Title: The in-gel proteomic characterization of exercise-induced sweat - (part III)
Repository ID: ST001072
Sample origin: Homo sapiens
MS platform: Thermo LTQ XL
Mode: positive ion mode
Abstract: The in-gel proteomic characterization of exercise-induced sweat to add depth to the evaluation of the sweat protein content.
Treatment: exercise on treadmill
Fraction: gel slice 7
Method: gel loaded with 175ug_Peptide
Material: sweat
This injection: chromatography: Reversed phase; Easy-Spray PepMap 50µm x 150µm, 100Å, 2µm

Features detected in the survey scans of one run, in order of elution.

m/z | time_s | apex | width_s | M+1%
660.297 | 1265 | 6.8e3 | 109 | -
731.334 | 1265 | 5.8e3 | 126 | -
802.371 | 1265 | 4.8e3 | 142 | -
1151.515 | 1265 | 3.9e3 | 70 | -
471.293 | 1265 | 2.8e3 | 94 | -
374.241 | 1265 | 2.8e3 | 50 | -
383.120 | 1274 | 2.7e3 | 103 | -
605.254 | 1274 | 2.1e3 | 89 | -
740.378 | 1283 | 2.4e3 | 44 | -
676.388 | 1291 | 5.4e3 | 160 | -
453.282 | 1291 | 2.6e3 | 60 | -
661.300 | 1291 | 2.6e3 | 85 | -
896.431 | 1291 | 2.4e3 | 66 | -
589.260 | 1294 | 6.9e3 | 154 | 34
1182.446 | 1294 | 4.1e3 | 127 | -
564.768 | 1294 | 3.6e3 | 85 | -
456.173 | 1294 | 3.3e3 | 117 | -
354.141 | 1294 | 2.9e3 | 94 | -
494.849 | 1294 | 1.9e3 | 29 | -
355.198 | 1298 | 2.8e3 | 35 | -
1000.489 | 1298 | 2.7e3 | 93 | -
350.877 | 1298 | 2.0e3 | 119 | -
513.297 | 1298 | 1.8e3 | 62 | -
356.894 | 1298 | 1.7e3 | 64 | -
383.193 | 1300 | 1.7e3 | 19 | -
531.094 | 1303 | 2.7e3 | 87 | -
1011.458 | 1303 | 2.2e3 | 37 | -
470.874 | 1303 | 2.1e3 | 29 | -
527.209 | 1303 | 1.7e3 | 75 | -
370.883 | 1306 | 3.5e3 | 37 | -
982.461 | 1313 | 2.0e3 | 24 | -
518.222 | 1317 | 7.0e3 | 155 | -
374.904 | 1317 | 2.1e3 | 47 | -
443.029 | 1332 | 2.2e3 | 30 | -
519.225 | 1337 | 3.1e3 | 59 | -
381.141 | 1340 | 2.4e3 | 35 | -
376.886 | 1340 | 1.6e3 | 24 | -
689.346 | 1343 | 2.9e3 | 42 | -
486.063 | 1346 | 2.9e3 | 113 | -
584.970 | 1355 | 2.0e3 | 38 | -
360.029 | 1359 | 4.1e3 | 80 | -
1152.488 | 1365 | 4.6e3 | 164 | -
647.893 | 1365 | 2.4e3 | 34 | -
605.338 | 1374 | 8.7e3 | 28 | -
1069.525 | 1374 | 8.3e3 | 46 | 59
1083.512 | 1374 | 8.3e3 | 37 | -
1089.529 | 1374 | 7.7e3 | 37 | 44
357.177 | 1374 | 7.6e3 | 46 | -
1069.552 | 1374 | 7.2e3 | 53 | -
1121.467 | 1374 | 6.5e3 | 28 | -
472.252 | 1374 | 4.8e3 | 37 | -
643.352 | 1374 | 4.5e3 | 46 | -
355.235 | 1374 | 4.3e3 | 65 | -
828.422 | 1374 | 4.0e3 | 38 | -
545.268 | 1374 | 3.9e3 | 62 | -
377.944 | 1374 | 3.5e3 | 176 | -
383.229 | 1374 | 3.2e3 | 71 | -
1669.744 | 1383 | 7.1e3 | 53 | -
534.778 | 1383 | 5.8e3 | 46 | -
447.185 | 1383 | 5.2e3 | 148 | -
1208.514 | 1383 | 4.9e3 | 80 | -
400.985 | 1383 | 4.9e3 | 87 | -
400.220 | 1383 | 4.7e3 | 56 | -
602.244 | 1383 | 3.9e3 | 46 | -
455.225 | 1383 | 3.8e3 | 46 | -
560.304 | 1383 | 2.4e3 | 80 | -
1181.473 | 1393 | 8.7e3 | 46 | -
510.231 | 1393 | 8.5e3 | 46 | -
500.974 | 1393 | 6.7e3 | 115 | -
548.902 | 1393 | 6.1e3 | 124 | -
542.260 | 1393 | 5.7e3 | 56 | -
473.971 | 1393 | 5.4e3 | 118 | -
480.988 | 1393 | 4.6e3 | 156 | -
1189.459 | 1393 | 4.0e3 | 37 | -
476.974 | 1393 | 3.8e3 | 161 | -
475.982 | 1393 | 3.6e3 | 65 | -
504.966 | 1393 | 3.1e3 | 130 | -
465.023 | 1402 | 8.2e3 | 171 | -
610.946 | 1402 | 5.8e3 | 161 | -
1012.449 | 1402 | 5.5e3 | 117 | 80
482.964 | 1402 | 5.4e3 | 143 | -
498.936 | 1402 | 5.0e3 | 164 | -
517.934 | 1402 | 4.6e3 | 143 | -
554.920 | 1402 | 3.7e3 | 147 | -
626.918 | 1402 | 3.3e3 | 127 | -
443.029 | 1412 | 7.5e3 | 93 | -
724.939 | 1412 | 4.1e3 | 153 | -
464.976 | 1412 | 3.4e3 | 118 | -
427.007 | 1412 | 2.9e3 | 93 | -
508.987 | 1421 | 9.7e3 | 159 | -
487.005 | 1421 | 8.8e3 | 161 | -
444.037 | 1421 | 4.9e3 | 152 | -
447.033 | 1421 | 4.2e3 | 97 | -
495.952 | 1421 | 4.2e3 | 188 | -
494.982 | 1421 | 3.2e3 | 81 | -
436.928 | 1421 | 2.8e3 | 44 | -
1356.558 | 1421 | 2.3e3 | 53 | -
501.000 | 1421 | 2.3e3 | 128 | -
469.976 | 1430 | 5.0e3 | 128 | -
504.946 | 1430 | 2.1e3 | 109 | -
383.008 | 1439 | 1.2e4 | 168 | -
1073.560 | 1439 | 6.4e3 | 71 | -
518.943 | 1439 | 5.1e3 | 170 | -
524.952 | 1439 | 4.6e3 | 146 | -
379.906 | 1439 | 3.4e3 | 172 | -
547.895 | 1439 | 3.1e3 | 162 | -
355.856 | 1439 | 2.3e3 | 100 | -
378.898 | 1439 | 2.1e3 | 62 | -
572.999 | 1448 | 4.1e3 | 146 | -
491.959 | 1448 | 1.5e3 | 72 | -
496.960 | 1456 | 5.9e3 | 168 | -
1165.513 | 1456 | 5.8e3 | 100 | -
1331.586 | 1456 | 5.2e3 | 108 | -
443.029 | 1456 | 4.3e3 | 54 | -
578.952 | 1456 | 3.5e3 | 109 | -
350.009 | 1465 | 9.4e3 | 144 | -
594.981 | 1465 | 5.1e3 | 156 | -
516.965 | 1465 | 4.0e3 | 153 | -
479.966 | 1465 | 3.5e3 | 181 | -
357.067 | 1465 | 3.5e3 | 228 | -
370.882 | 1465 | 1.6e3 | 81 | -
543.325 | 1474 | 9.4e3 | 90 | -
932.392 | 1474 | 7.6e3 | 46 | -
1259.545 | 1474 | 6.3e3 | 46 | -
1112.525 | 1474 | 5.9e3 | 63 | -
991.081 | 1474 | 5.2e3 | 54 | 173
393.298 | 1474 | 3.2e3 | 100 | -
425.990 | 1474 | 2.9e3 | 116 | -
467.976 | 1474 | 2.5e3 | 63 | -
629.344 | 1474 | 2.2e3 | 55 | -
447.972 | 1474 | 2.0e3 | 63 | -
436.002 | 1483 | 2.8e3 | 117 | -
587.942 | 1492 | 4.4e3 | 99 | -
806.340 | 1492 | 3.1e3 | 46 | -
1006.134 | 1511 | 3.2e3 | 72 | -
383.229 | 1520 | 5.6e3 | 63 | -
813.111 | 1520 | 5.4e3 | 241 | -
440.732 | 1529 | 1.1e4 | 35 | -
725.431 | 1529 | 1.0e4 | 110 | -
440.251 | 1529 | 9.0e3 | 35 | -
708.391 | 1529 | 8.9e3 | 54 | -
371.229 | 1529 | 7.6e3 | 26 | -
824.413 | 1529 | 7.3e3 | 45 | -
395.240 | 1529 | 6.4e3 | 73 | -
932.406 | 1529 | 6.3e3 | 73 | -
804.459 | 1529 | 6.0e3 | 35 | -
851.395 | 1529 | 6.0e3 | 35 | -
515.282 | 1529 | 5.8e3 | 63 | -
414.704 | 1529 | 5.1e3 | 45 | -
355.234 | 1529 | 4.8e3 | 82 | -
1045.458 | 1537 | 8.4e3 | 36 | -
708.140 | 1537 | 7.1e3 | 101 | -
746.388 | 1537 | 6.0e3 | 45 | -
454.277 | 1537 | 4.7e3 | 54 | -
416.036 | 1537 | 2.0e3 | 82 | -
901.163 | 1546 | 5.5e3 | 119 | -
605.352 | 1546 | 4.7e3 | 82 | -
444.025 | 1546 | 3.9e3 | 135 | -
356.070 | 1555 | 6.2e3 | 209 | -
724.117 | 1555 | 4.3e3 | 182 | -
1186.524 | 1565 | 1.1e4 | 46 | -
510.232 | 1565 | 6.9e3 | 84 | -
1425.648 | 1565 | 4.8e3 | 122 | 90
487.183 | 1565 | 3.7e3 | 56 | -
368.157 | 1574 | 1.2e4 | 38 | -
1263.072 | 1574 | 1.1e4 | 38 | -
624.263 | 1574 | 1.1e4 | 65 | -
412.183 | 1574 | 1.1e4 | 65 | -
524.193 | 1574 | 1.1e4 | 47 | -
939.417 | 1574 | 1.1e4 | 56 | -
716.289 | 1574 | 1.1e4 | 65 | -
1164.484 | 1574 | 1.1e4 | 38 | -
1157.827 | 1574 | 1.0e4 | 47 | -
1010.456 | 1574 | 1.0e4 | 75 | -
1007.400 | 1574 | 1.0e4 | 38 | -
1461.169 | 1574 | 9.9e3 | 29 | -
1302.584 | 1574 | 9.7e3 | 28 | -
1160.150 | 1574 | 9.5e3 | 28 | 175
430.194 | 1574 | 9.4e3 | 47 | -
824.336 | 1574 | 9.4e3 | 56 | -
1190.041 | 1574 | 9.4e3 | 28 | 127
670.262 | 1574 | 9.4e3 | 28 | -
907.437 | 1574 | 8.7e3 | 38 | -
1088.155 | 1574 | 8.7e3 | 56 | -
484.215 | 1574 | 8.6e3 | 38 | -
553.225 | 1574 | 8.5e3 | 47 | -
1713.261 | 1574 | 8.4e3 | 56 | -
843.419 | 1574 | 8.3e3 | 28 | -
416.262 | 1574 | 8.1e3 | 56 | -
395.151 | 1574 | 8.0e3 | 56 | -
745.448 | 1574 | 8.0e3 | 75 | -
1156.830 | 1574 | 7.4e3 | 56 | 128
385.172 | 1574 | 7.4e3 | 75 | -
928.092 | 1574 | 7.4e3 | 56 | -
807.321 | 1574 | 7.1e3 | 65 | -
1527.760 | 1574 | 7.0e3 | 38 | -
699.415 | 1574 | 6.8e3 | 82 | -
869.059 | 1574 | 6.8e3 | 56 | -
1162.820 | 1574 | 6.4e3 | 38 | -
1055.984 | 1574 | 6.4e3 | 65 | -
1155.829 | 1574 | 6.3e3 | 47 | -
1168.474 | 1574 | 6.3e3 | 65 | -
428.214 | 1574 | 6.2e3 | 38 | -
779.326 | 1574 | 6.0e3 | 56 | -
816.118 | 1574 | 5.7e3 | 56 | -
425.178 | 1574 | 5.7e3 | 56 | -
816.869 | 1574 | 5.7e3 | 38 | -
753.298 | 1574 | 5.5e3 | 38 | -
1389.629 | 1574 | 5.5e3 | 38 | 229
384.188 | 1574 | 5.2e3 | 65 | -
360.196 | 1574 | 4.6e3 | 148 | -
692.845 | 1574 | 4.5e3 | 65 | -
629.318 | 1574 | 4.1e3 | 84 | -
426.271 | 1574 | 4.0e3 | 101 | -
713.320 | 1574 | 3.8e3 | 65 | -
357.067 | 1574 | 3.7e3 | 56 | -
881.877 | 1574 | 3.4e3 | 38 | -
690.129 | 1574 | 3.2e3 | 139 | -
376.900 | 1593 | 3.5e3 | 307 | -
1151.501 | 1602 | 4.1e3 | 84 | -
476.017 | 1602 | 3.7e3 | 200 | -
427.303 | 1612 | 8.0e3 | 191 | -
453.031 | 1612 | 4.9e3 | 209 | -
860.638 | 1621 | 8.8e3 | 46 | -
1146.848 | 1621 | 7.6e3 | 37 | 135
445.314 | 1621 | 5.2e3 | 150 | -
860.889 | 1621 | 4.8e3 | 56 | -
1210.539 | 1630 | 9.1e3 | 28 | -
1021.943 | 1630 | 8.7e3 | 47 | -
1020.942 | 1630 | 7.1e3 | 56 | -
490.978 | 1630 | 3.8e3 | 324 | -
1186.525 | 1658 | 1.2e4 | 47 | -
471.036 | 1658 | 6.8e3 | 192 | -
588.097 | 1658 | 6.2e3 | 103 | -
894.883 | 1658 | 5.7e3 | 56 | -
1193.842 | 1658 | 5.6e3 | 56 | -
1186.859 | 1658 | 4.8e3 | 47 | -
600.336 | 1658 | 3.4e3 | 144 | -
1145.161 | 1668 | 1.1e4 | 102 | -
1144.174 | 1668 | 7.2e3 | 75 | -
430.230 | 1686 | 3.8e3 | 112 | -
471.074 | 1695 | 2.1e3 | 47 | -
378.237 | 1705 | 9.1e3 | 60 | -
477.009 | 1705 | 6.4e3 | 199 | -
492.199 | 1705 | 3.8e3 | 79 | -
396.247 | 1705 | 2.5e3 | 50 | -
1123.502 | 1715 | 9.5e3 | 32 | -
429.089 | 1715 | 6.0e3 | 131 | -
1150.826 | 1715 | 5.2e3 | 70 | -
394.232 | 1715 | 4.2e3 | 54 | -
378.207 | 1724 | 6.5e3 | 58 | -
1148.505 | 1728 | 3.9e3 | 32 | 183
363.245 | 1728 | 2.4e3 | 67 | -
1053.430 | 1737 | 7.1e3 | 34 | -
1152.842 | 1737 | 6.9e3 | 26 | -
458.041 | 1737 | 6.4e3 | 84 | -
1151.507 | 1737 | 5.7e3 | 51 | 91
1152.177 | 1737 | 5.2e3 | 38 | -
738.078 | 1737 | 2.8e3 | 61 | -
424.939 | 1747 | 2.2e3 | 39 | -
350.876 | 1747 | 2.1e3 | 29 | -
886.447 | 1750 | 3.1e3 | 19 | -
430.230 | 1750 | 2.7e3 | 77 | -
1406.545 | 1757 | 2.6e3 | 21 | 130
1043.549 | 1759 | 9.0e3 | 18 | 44
1385.883 | 1759 | 7.0e3 | 9 | -
1386.216 | 1759 | 5.5e3 | 9 | 142
757.384 | 1759 | 2.1e3 | 31 | -
410.197 | 1764 | 2.0e3 | 19 | -
491.320 | 1766 | 5.0e3 | 73 | -
456.985 | 1768 | 3.8e3 | 30 | -
397.018 | 1768 | 2.9e3 | 42 | -
618.054 | 1768 | 2.9e3 | 72 | -
424.940 | 1773 | 3.3e3 | 7 | -
380.011 | 1775 | 3.2e3 | 91 | -
416.262 | 1775 | 2.0e3 | 25 | -
446.921 | 1777 | 2.6e3 | 16 | -
484.204 | 1777 | 2.5e3 | 15 | -
352.070 | 1780 | 6.0e3 | 18 | -
657.236 | 1780 | 3.2e3 | 34 | -
357.067 | 1783 | 3.6e3 | 63 | -
464.262 | 1785 | 3.5e3 | 20 | -
492.199 | 1785 | 2.5e3 | 38 | -
438.199 | 1787 | 2.5e3 | 17 | -
471.075 | 1787 | 2.5e3 | 32 | -
1006.457 | 1789 | 5.0e3 | 12 | 103
1441.213 | 1794 | 6.2e3 | 16 | 140
397.019 | 1794 | 3.4e3 | 36 | -
565.260 | 1800 | 4.2e3 | 54 | -
508.965 | 1800 | 3.7e3 | 145 | -
427.303 | 1803 | 4.2e3 | 39 | -
361.026 | 1804 | 4.1e3 | 56 | -
787.326 | 1806 | 2.5e3 | 26 | -
584.439 | 1807 | 6.9e3 | 15 | -
730.386 | 1809 | 1.2e4 | 14 | 69
414.235 | 1809 | 7.8e3 | 12 | -
372.188 | 1809 | 3.7e3 | 14 | -
485.272 | 1812 | 5.5e3 | 12 | -
388.963 | 1812 | 3.2e3 | 28 | -
409.220 | 1816 | 5.0e3 | 10 | -
437.215 | 1816 | 4.6e3 | 19 | -
1120.566 | 1816 | 3.7e3 | 11 | -
878.438 | 1818 | 9.1e3 | 19 | 49
779.369 | 1818 | 8.3e3 | 19 | -
991.522 | 1818 | 7.6e3 | 10 | -
664.342 | 1818 | 3.1e3 | 15 | -
370.883 | 1818 | 1.9e3 | 19 | -
456.209 | 1823 | 4.0e3 | 84 | -
706.106 | 1823 | 2.7e3 | 28 | -
628.342 | 1824 | 3.3e3 | 15 | -
734.300 | 1824 | 2.2e3 | 22 | -
380.011 | 1828 | 3.4e3 | 76 | -
391.001 | 1830 | 6.9e3 | 116 | -
372.991 | 1833 | 1.0e4 | 139 | -
438.199 | 1833 | 1.9e3 | 15 | -
368.157 | 1833 | 1.4e3 | 21 | -
424.940 | 1834 | 3.5e3 | 61 | -
383.302 | 1834 | 2.3e3 | 7 | -
411.996 | 1837 | 2.7e3 | 19 | -
628.341 | 1837 | 2.4e3 | 31 | -
815.410 | 1840 | 3.1e3 | 36 | -
1129.533 | 1841 | 3.0e3 | 6 | -
376.151 | 1843 | 3.1e3 | 18 | -
397.018 | 1845 | 2.6e3 | 38 | -
456.985 | 1847 | 2.4e3 | 20 | -
789.424 | 1851 | 5.6e3 | 17 | -
350.876 | 1851 | 1.9e3 | 20 | -
704.091 | 1854 | 9.9e3 | 67 | -
682.109 | 1856 | 2.1e3 | 15 | -
400.989 | 1857 | 3.4e3 | 26 | -
372.177 | 1859 | 2.3e3 | 11 | -
788.421 | 1860 | 8.6e3 | 35 | -
409.293 | 1860 | 5.5e3 | 29 | -
393.298 | 1860 | 5.0e3 | 44 | -
401.287 | 1860 | 3.4e3 | 34 | -
427.303 | 1862 | 1.1e4 | 29 | -
471.075 | 1862 | 3.3e3 | 48 | -
706.087 | 1863 | 4.0e3 | 21 | -
720.056 | 1863 | 2.5e3 | 20 | -
805.337 | 1865 | 3.5e3 | 37 | -
800.452 | 1870 | 8.5e3 | 19 | -
913.536 | 1870 | 8.3e3 | 20 | -
729.415 | 1870 | 6.1e3 | 17 | -
682.883 | 1870 | 1.9e3 | 21 | -
747.035 | 1876 | 6.1e3 | 26 | -
1161.565 | 1876 | 5.3e3 | 27 | -
477.305 | 1876 | 2.9e3 | 32 | -
411.996 | 1876 | 2.6e3 | 20 | -
815.410 | 1883 | 3.6e3 | 26 | -
885.443 | 1883 | 3.3e3 | 16 | -
370.883 | 1883 | 2.5e3 | 40 | -
388.963 | 1887 | 2.2e3 | 55 | -
1013.757 | 1889 | 4.5e3 | 8 | -
749.031 | 1889 | 2.2e3 | 23 | -
547.249 | 1891 | 3.6e3 | 48 | -
430.230 | 1892 | 3.0e3 | 56 | -
360.029 | 1893 | 4.4e3 | 73 | -
361.026 | 1896 | 3.0e3 | 87 | -
413.167 | 1897 | 2.2e3 | 28 | -
506.985 | 1899 | 3.1e3 | 14 | -
527.247 | 1899 | 2.9e3 | 41 | -
657.235 | 1900 | 2.9e3 | 15 | -
413.178 | 1900 | 2.9e3 | 10 | -
885.442 | 1904 | 3.1e3 | 8 | -
357.067 | 1905 | 2.9e3 | 46 | -
719.330 | 1905 | 2.1e3 | 5 | -
423.034 | 1909 | 1.1e4 | 118 | -
409.036 | 1910 | 9.4e3 | 106 | -
1028.504 | 1921 | 9.8e3 | 25 | 56
389.182 | 1921 | 9.0e3 | 17 | -
401.052 | 1921 | 7.0e3 | 152 | -
820.421 | 1921 | 5.9e3 | 24 | -
1060.441 | 1921 | 3.6e3 | 14 | -
575.283 | 1921 | 2.5e3 | 16 | -
488.251 | 1925 | 3.6e3 | 10 | -
885.444 | 1925 | 3.4e3 | 66 | -
411.996 | 1929 | 3.6e3 | 77 | -
657.235 | 1931 | 3.5e3 | 19 | -
805.338 | 1931 | 2.9e3 | 12 | -
361.025 | 1933 | 2.2e3 | 15 | -
503.108 | 1935 | 2.7e3 | 14 | -
393.298 | 1936 | 5.5e3 | 15 | -
647.268 | 1938 | 3.5e3 | 60 | -
931.329 | 1944 | 7.6e3 | 27 | -
417.017 | 1944 | 4.2e3 | 22 | -
554.286 | 1953 | 1.1e4 | 32 | -
527.267 | 1953 | 8.3e3 | 35 | -
507.262 | 1953 | 3.3e3 | 39 | -
507.315 | 1962 | 8.3e3 | 29 | -
509.331 | 1962 | 3.7e3 | 20 | -
456.209 | 1962 | 2.6e3 | 32 | -
491.320 | 1970 | 1.1e4 | 46 | 29
988.511 | 1970 | 9.2e3 | 20 | 51
1010.492 | 1970 | 6.3e3 | 20 | -
401.251 | 1970 | 5.6e3 | 40 | -
650.362 | 1970 | 4.9e3 | 45 | -
376.900 | 1970 | 4.0e3 | 97 | -
367.173 | 1970 | 3.9e3 | 65 | -
372.167 | 1970 | 3.0e3 | 22 | -
473.283 | 1973 | 5.8e3 | 63 | -
